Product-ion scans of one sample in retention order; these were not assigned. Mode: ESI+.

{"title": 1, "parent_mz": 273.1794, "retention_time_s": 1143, "ms2": {"255.3040": 100,"217.2252": 53,"213.2001": 33,"163.1575": 32,"135.0466": 28,"189.2028": 28,"227.1764": 24,"131.0069": 22,"175.1982": 19,"149.0552": 19,"254.3095": 18,"151.1839": 18,"191.1892": 17,"215.2371": 16,"231.0735": 16,"171.1685": 16,"187.1902": 14,"256.2365": 14,"121.9879": 12,"133.1566": 11,"161.1434": 11,"203.8748": 11,"228.2186": 11,"185.1841": 9,"229.2294": 9,"244.2488": 9,"237.1617": 9,"212.1595": 8,"95.0963": 6,"83.0786": 5,"179.0751": 4,"69.0159": 4,"230.2565": 3,"148.1420": 2,"214.1544": 2}}

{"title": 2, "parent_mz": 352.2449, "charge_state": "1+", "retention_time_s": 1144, "ms2": {"335.3771": 100,"334.3202": 70,"194.1589": 16,"306.2958": 14,"165.1377": 13,"292.2401": 11,"193.1891": 10,"317.3960": 9,"293.2378": 8,"210.2664": 7,"164.1511": 5,"270.3375": 4,"296.3246": 4,"310.3747": 4,"238.1950": 3,"265.3171": 3,"151.0933": 3,"316.3834": 3,"208.1790": 2,"307.2601": 2,"179.1987": 2,"135.0617": 2}}

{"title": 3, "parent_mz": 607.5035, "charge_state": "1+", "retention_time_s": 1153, "ms2": {"589.6684": 100,"523.4044": 44,"547.4653": 25,"590.5697": 21,"551.3499": 21,"357.1568": 20,"413.3659": 16,"588.9837": 14,"598.9536": 14,"549.4236": 14,"328.2806": 13,"571.6196": 12,"554.6593": 11,"572.4794": 10,"575.4450": 10,"525.4866": 9,"273.2417": 9,"497.4041": 8,"322.3063": 7,"477.3867": 7,"570.4384": 7,"576.5945": 7,"267.2198": 7,"548.3914": 7,"531.5380": 7,"175.0347": 6,"266.3250": 6,"294.1311": 6,"463.4149": 6,"433.9385": 6,"550.5204": 6,"182.0633": 6,"522.3220": 6,"248.2928": 5,"563.2460": 5,"172.1511": 5}}

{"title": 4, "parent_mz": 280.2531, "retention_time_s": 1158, "ms2": {"263.1855": 100,"245.1785": 42,"262.2150": 32,"244.1890": 12,"164.1007": 4,"179.0874": 4,"178.1169": 3,"165.0878": 3,"224.1260": 3,"243.1636": 3,"184.1719": 3,"163.0547": 3,"198.1391": 3,"206.2157": 2,"170.1127": 2,"210.1605": 2,"123.0624": 2,"156.0772": 2,"151.0320": 2}}

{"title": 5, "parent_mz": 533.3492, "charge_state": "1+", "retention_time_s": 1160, "ms2": {"392.3321": 100,"515.3874": 40,"473.5057": 19,"525.0130": 19,"391.2737": 17,"516.4152": 15,"489.3674": 13,"488.3808": 12,"451.3347": 9,"487.0652": 8,"432.2213": 8,"457.2421": 8,"283.1397": 8,"459.3727": 8,"474.4058": 7,"475.3842": 6,"387.2982": 6,"477.3016": 5,"375.2843": 5,"498.4208": 5,"471.0641": 5,"490.2498": 5,"304.1086": 4,"497.3564": 4,"325.2535": 4,"413.3137": 4,"502.6720": 4,"510.8763": 4,"458.1794": 4,"480.8695": 4,"434.3476": 4,"313.1149": 4,"461.2789": 3,"522.4092": 3,"292.9687": 3,"194.9979": 3}}

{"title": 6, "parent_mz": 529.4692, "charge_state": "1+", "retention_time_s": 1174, "ms2": {"529.4641": 100,"511.3827": 60,"512.5064": 39,"276.2909": 35,"483.2886": 17,"353.2525": 14,"445.2532": 14,"402.3489": 13,"469.3787": 13,"395.3345": 10,"239.1762": 10,"471.4119": 10,"354.3622": 9,"218.1034": 9,"323.2650": 8,"335.3820": 8,"403.3705": 8,"250.2860": 8,"451.5113": 8,"277.1462": 8,"515.0071": 8,"493.4423": 8,"484.6830": 8,"497.4038": 7,"472.9765": 7,"484.0272": 7,"342.3536": 6,"312.0586": 6,"195.1014": 6,"426.4696": 6,"274.2833": 6,"467.5471": 6,"523.5505": 6,"408.4871": 5,"487.4118": 5,"470.7307": 5}}

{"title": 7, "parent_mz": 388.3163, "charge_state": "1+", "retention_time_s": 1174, "ms2": {"371.2726": 100,"370.2986": 34,"226.2005": 18,"332.2399": 16,"261.1264": 11,"328.3471": 8,"331.2749": 7,"315.2878": 6,"353.2275": 6,"290.2244": 6,"254.2796": 5,"230.0638": 5,"317.2402": 5,"204.1247": 5,"265.2224": 4,"354.2935": 4,"256.1733": 4,"344.2758": 4,"267.1812": 3,"372.2181": 3,"151.9435": 3,"316.2288": 3,"191.1436": 3,"291.0552": 3,"263.0353": 3,"310.2252": 3,"169.1227": 3,"143.1044": 3,"302.1859": 3,"178.0392": 3,"360.2843": 2,"195.2039": 2,"147.1261": 2,"356.1529": 2,"286.1745": 2,"347.2375": 2}}

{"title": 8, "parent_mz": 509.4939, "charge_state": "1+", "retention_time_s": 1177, "ms2": {"255.2519": 100,"256.2560": 48,"254.2490": 40,"220.2160": 35,"184.0717": 33,"389.2959": 27,"465.1735": 27,"221.2147": 27,"334.3041": 26,"452.5178": 25,"265.7772": 24,"363.2948": 24,"494.7583": 23,"121.9722": 22}}

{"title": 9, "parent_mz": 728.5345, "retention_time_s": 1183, "ms2": {"363.1720": 100,"419.2352": 47,"390.0347": 13,"475.2983": 10,"330.9586": 9,"184.0733": 8,"307.1095": 6,"463.2156": 6,"545.4448": 5,"502.9446": 5,"304.8958": 4,"251.1087": 4}}

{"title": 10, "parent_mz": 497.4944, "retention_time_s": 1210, "ms2": {"184.0736": 100,"104.1069": 56,"185.0769": 26,"364.0190": 24,"479.3345": 18,"203.1381": 15,"243.2515": 15,"105.1108": 13,"365.0207": 10,"244.9425": 10,"336.0243": 9,"358.3140": 7,"454.4248": 7,"412.9372": 6,"275.0901": 6,"302.6762": 6,"173.9906": 6}}

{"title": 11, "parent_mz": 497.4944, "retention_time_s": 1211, "ms2": {"255.2444": 100,"256.2212": 80,"243.2193": 70,"254.1858": 69,"479.3791": 65,"480.3895": 25,"441.3159": 13,"437.3764": 13,"184.0820": 13,"295.2587": 8,"185.0507": 8,"399.3489": 6,"409.4594": 6,"453.1822": 6,"395.3550": 5,"439.3752": 5,"440.3011": 5,"415.2472": 5,"325.2294": 5,"220.2446": 5,"311.2491": 4,"461.4576": 4,"335.2723": 4,"365.4211": 4,"265.0946": 4,"239.2979": 3,"219.2087": 3,"408.2832": 3,"203.2324": 3,"412.3168": 3,"277.2306": 3,"343.2015": 3,"283.1882": 3,"442.3425": 3,"465.2804": 3,"482.5358": 3}}

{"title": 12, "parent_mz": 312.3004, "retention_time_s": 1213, "ms2": {"284.2804": 100,"294.2364": 94,"135.0694": 39,"295.2702": 33,"276.2309": 22,"136.0145": 13,"268.2434": 11,"152.1229": 11,"228.1283": 10,"256.0941": 9,"267.2658": 8,"161.0708": 8,"162.0590": 8,"209.1557": 7,"255.2155": 7,"257.2513": 6,"111.1005": 6,"227.1172": 6,"166.1269": 6,"177.1171": 6,"277.3019": 6,"183.0770": 6,"252.2024": 6,"151.0709": 5,"180.1231": 5,"124.1364": 5,"270.2333": 5,"200.1617": 4,"252.9700": 4,"170.0973": 4,"271.2498": 4,"197.1516": 4,"101.0336": 4,"259.1943": 4,"181.0761": 4,"109.0936": 4}}

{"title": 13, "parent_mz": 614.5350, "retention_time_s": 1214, "ms2": {"502.4690": 100,"597.5206": 53,"475.4517": 27,"503.5064": 13,"460.4615": 12,"501.4870": 10,"476.4944": 6,"139.9743": 5,"596.7291": 5,"415.2740": 5,"599.6828": 3,"553.3881": 2,"363.3187": 2}}

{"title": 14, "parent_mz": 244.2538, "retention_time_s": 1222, "ms2": {"88.0177": 100,"102.0384": 81,"103.0743": 42,"116.0112": 38,"89.1159": 37,"117.0802": 26,"187.1727": 24,"206.2081": 18,"173.2196": 16,"159.1408": 15,"131.1505": 15,"144.0863": 12,"130.1051": 11,"201.2255": 9,"158.1346": 9,"172.1983": 8,"100.0955": 7,"186.2377": 7,"121.1150": 7,"101.1254": 7,"86.0817": 6,"112.1138": 6,"114.0935": 6,"72.1017": 6,"110.0715": 6,"227.2704": 6,"97.0147": 6,"58.0742": 5,"83.0313": 5,"84.0642": 5,"98.0649": 5,"139.0739": 4,"192.2442": 4,"136.0984": 4,"81.0688": 4,"150.1429": 4}}

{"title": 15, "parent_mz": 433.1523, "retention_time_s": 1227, "ms2": {"377.1310": 100,"335.2211": 87,"279.1109": 38,"321.0653": 32,"416.4359": 21,"271.2229": 16,"245.0179": 11,"215.1509": 11,"171.1132": 9,"223.0486": 8,"398.4261": 7,"415.3982": 5,"154.0903": 5,"335.8729": 3,"159.0327": 3,"334.3228": 2,"243.1876": 2}}

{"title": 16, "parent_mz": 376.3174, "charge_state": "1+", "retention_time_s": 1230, "ms2": {"321.0674": 100,"316.1539": 52,"358.2998": 18,"302.2785": 9,"359.2906": 7,"223.0220": 6,"279.1147": 6,"320.3217": 6,"334.0480": 4,"292.2133": 4,"360.1530": 3,"317.1740": 3,"318.3531": 3,"293.2367": 3,"245.2148": 2,"319.1070": 2}}

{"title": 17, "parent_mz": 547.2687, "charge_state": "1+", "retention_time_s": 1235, "ms2": {"491.2546": 100,"529.5389": 55,"530.5259": 36,"490.2962": 25,"489.5401": 13,"528.5718": 11,"459.5388": 7,"462.1227": 7,"518.3714": 6,"487.3398": 6,"511.5653": 6,"427.4958": 5,"292.9289": 5,"391.4024": 4,"294.1968": 4,"433.1697": 4,"220.9659": 4,"473.4108": 4,"501.4927": 4,"355.3970": 4,"306.0835": 3,"504.6710": 3,"407.3841": 3,"415.4686": 3,"454.5280": 3,"486.5237": 3,"406.6601": 3,"319.0673": 2,"471.5541": 2,"445.7635": 2,"424.4969": 2,"177.1581": 2,"195.1097": 2,"402.3122": 2}}

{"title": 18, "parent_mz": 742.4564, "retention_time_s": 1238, "ms2": {"683.5615": 100,"724.1907": 79,"725.4433": 78,"429.7501": 53,"657.5227": 52,"682.3242": 44,"489.4796": 42,"389.0687": 39,"602.3614": 38,"655.5398": 36,"587.8793": 36,"465.2504": 35,"700.8047": 34,"706.3173": 32,"584.4871": 28,"685.2144": 28,"691.4987": 26,"707.4041": 26,"684.4733": 25,"524.5183": 25,"661.3685": 23,"351.2574": 22,"503.5209": 20,"281.2067": 20,"439.3022": 20,"698.5967": 18,"488.3183": 17,"407.1219": 17,"659.4927": 16,"511.1274": 16,"686.5266": 16,"434.7262": 15,"373.2806": 15,"726.4343": 15,"619.4540": 15,"591.2601": 14}}

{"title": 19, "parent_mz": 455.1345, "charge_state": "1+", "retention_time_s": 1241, "ms2": {"437.4218": 100,"446.9425": 55,"436.4769": 39,"395.2880": 35,"438.4055": 28,"446.1327": 28,"373.2501": 26,"397.3150": 20,"213.1286": 18,"375.3069": 17,"419.4204": 16,"399.3196": 15,"423.4988": 15,"394.1915": 14,"227.1949": 10,"381.2777": 10,"413.2880": 10,"123.0710": 9,"228.2541": 9,"199.1181": 9,"380.3074": 9,"251.1171": 8,"409.4882": 8,"285.2710": 8,"161.1193": 7,"295.3397": 7,"311.0757": 7,"390.9072": 7,"348.8792": 6,"225.1337": 6,"223.1134": 6,"408.4726": 6,"315.3356": 6,"323.3092": 6,"261.2319": 6,"339.3411": 6}}

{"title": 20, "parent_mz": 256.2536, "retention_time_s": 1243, "ms2": {"238.2113": 100,"220.2375": 63,"239.2326": 58,"221.2185": 27,"219.2608": 7,"164.1248": 6,"150.0785": 4,"157.1567": 3,"199.1617": 3,"185.1604": 3,"128.1371": 3,"137.1150": 3,"109.1470": 3,"136.0728": 3,"114.0078": 3,"138.1004": 3,"171.1631": 3,"143.0909": 3,"110.1404": 2,"196.1828": 2,"154.1285": 2,"123.0768": 2,"129.0754": 2,"115.1074": 2}}

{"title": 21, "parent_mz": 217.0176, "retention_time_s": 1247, "ms2": {"157.0616": 100,"199.1942": 46,"173.0971": 27,"155.0844": 23,"174.9473": 17,"175.8707": 16,"161.1550": 16,"189.0468": 16,"114.0527": 6,"81.0054": 5,"158.9270": 4,"208.8279": 4,"158.0218": 3,"123.1012": 3,"183.1763": 2,"89.0689": 2}}

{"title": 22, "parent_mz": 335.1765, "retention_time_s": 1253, "ms2": {"279.1327": 100,"317.3234": 88,"243.1707": 58,"271.2332": 36,"223.0483": 26,"299.3094": 18,"193.0789": 12,"137.1291": 10,"215.1298": 10,"277.2344": 10,"205.1633": 9,"95.0609": 9,"265.2765": 8,"207.1513": 8,"235.2214": 8,"109.1404": 8,"251.2483": 8,"81.0738": 8,"151.1655": 8,"195.1232": 7,"275.2899": 7,"179.2075": 6,"163.1925": 6,"213.2374": 6,"318.3734": 5,"173.1378": 5,"209.1642": 5,"237.2637": 5,"181.1076": 5,"149.1867": 5,"187.2383": 5,"225.1771": 4,"121.1305": 4,"281.2837": 4,"165.1865": 4,"269.2095": 4}}

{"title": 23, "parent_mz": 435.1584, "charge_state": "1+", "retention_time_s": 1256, "ms2": {"378.1321": 100,"379.1624": 45,"322.0864": 28,"337.2189": 26,"280.1397": 23,"377.1730": 22,"321.0589": 20,"244.9952": 17,"279.1541": 14,"417.4326": 14,"323.0638": 11,"216.1447": 11,"281.1519": 9,"224.1321": 9,"335.1812": 7,"223.0383": 6,"245.9974": 5,"215.2412": 5,"273.2418": 5,"418.4712": 4,"217.1367": 4,"271.2476": 3,"336.2881": 3,"416.4677": 3,"375.3951": 2,"272.2766": 2,"163.0766": 2,"159.0364": 2,"160.1324": 2}}

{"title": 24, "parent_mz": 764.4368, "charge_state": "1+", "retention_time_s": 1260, "ms2": {"455.1362": 100,"184.0733": 22,"128.9545": 9,"569.2596": 8,"420.1842": 7,"600.6299": 7,"625.3763": 6,"224.0760": 6,"484.1365": 6,"475.1748": 6,"535.7349": 6}}

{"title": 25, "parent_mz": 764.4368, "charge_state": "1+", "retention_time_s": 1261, "ms2": {"511.2085": 100,"455.1557": 47,"276.2034": 13,"579.6541": 9,"679.4700": 6,"746.4780": 5,"704.5164": 4,"578.9443": 2,"728.4401": 2}}

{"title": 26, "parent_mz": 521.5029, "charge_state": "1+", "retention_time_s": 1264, "ms2": {"280.2727": 100,"242.2376": 15,"263.2586": 15,"245.2070": 9,"503.5479": 6,"504.4920": 4,"461.2958": 3}}

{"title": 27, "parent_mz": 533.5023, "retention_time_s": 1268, "ms2": {"280.1902": 100,"254.2001": 58,"263.2486": 16,"245.1891": 8,"515.4240": 5,"516.3909": 4,"474.3234": 3,"473.3429": 2,"237.2532": 2}}

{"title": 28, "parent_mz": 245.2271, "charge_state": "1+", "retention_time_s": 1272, "ms2": {"175.1327": 100,"161.1092": 94,"189.1640": 66,"147.0870": 52,"163.1394": 48,"149.0981": 36,"133.0354": 31,"121.0699": 26,"203.1774": 26,"135.0726": 22,"217.1773": 20,"123.0707": 15,"119.0598": 11,"109.0624": 11,"177.1572": 11,"137.0880": 10,"95.0408": 10,"105.0543": 7,"107.0558": 7,"151.1814": 7,"176.1305": 6,"162.1344": 5,"190.1659": 4,"148.0793": 2,"164.1549": 2,"67.0643": 2,"165.1205": 2}}

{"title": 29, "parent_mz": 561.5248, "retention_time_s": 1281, "ms2": {"281.2714": 100,"282.2726": 54,"280.2610": 53,"264.2441": 17,"246.2115": 13,"263.2560": 12,"265.3021": 9,"245.2174": 6,"247.2270": 4}}

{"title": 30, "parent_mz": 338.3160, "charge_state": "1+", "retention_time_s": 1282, "ms2": {"320.3829": 100,"225.8415": 20,"278.2870": 17,"282.0981": 17,"302.3345": 15,"242.1010": 14,"240.1185": 14,"254.3091": 13,"303.1858": 13,"307.3352": 13,"292.3270": 12,"265.2932": 10,"264.2544": 9,"255.1818": 9,"179.1017": 9,"162.1978": 9,"293.2908": 8,"165.0912": 8,"172.0037": 7,"304.1334": 6,"296.2748": 6,"163.1102": 6,"250.1911": 6,"212.1428": 6,"111.0293": 6,"208.2169": 6,"107.0589": 6,"322.3369": 6,"109.1405": 5,"263.3299": 5,"285.3382": 5,"196.1420": 5,"126.1445": 5,"260.3045": 5,"280.2314": 4,"109.9900": 4}}

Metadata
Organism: Homo sapiens
Acquired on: LTQ Orbitrap Velos
Preparation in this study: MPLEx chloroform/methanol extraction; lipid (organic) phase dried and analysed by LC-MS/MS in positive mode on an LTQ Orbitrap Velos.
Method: lipidomics, positive mode
Treatment: MERS-CoV delta35 mutant infection
Time: 24 hours
Material: Calu-3 2B4 cells
Study: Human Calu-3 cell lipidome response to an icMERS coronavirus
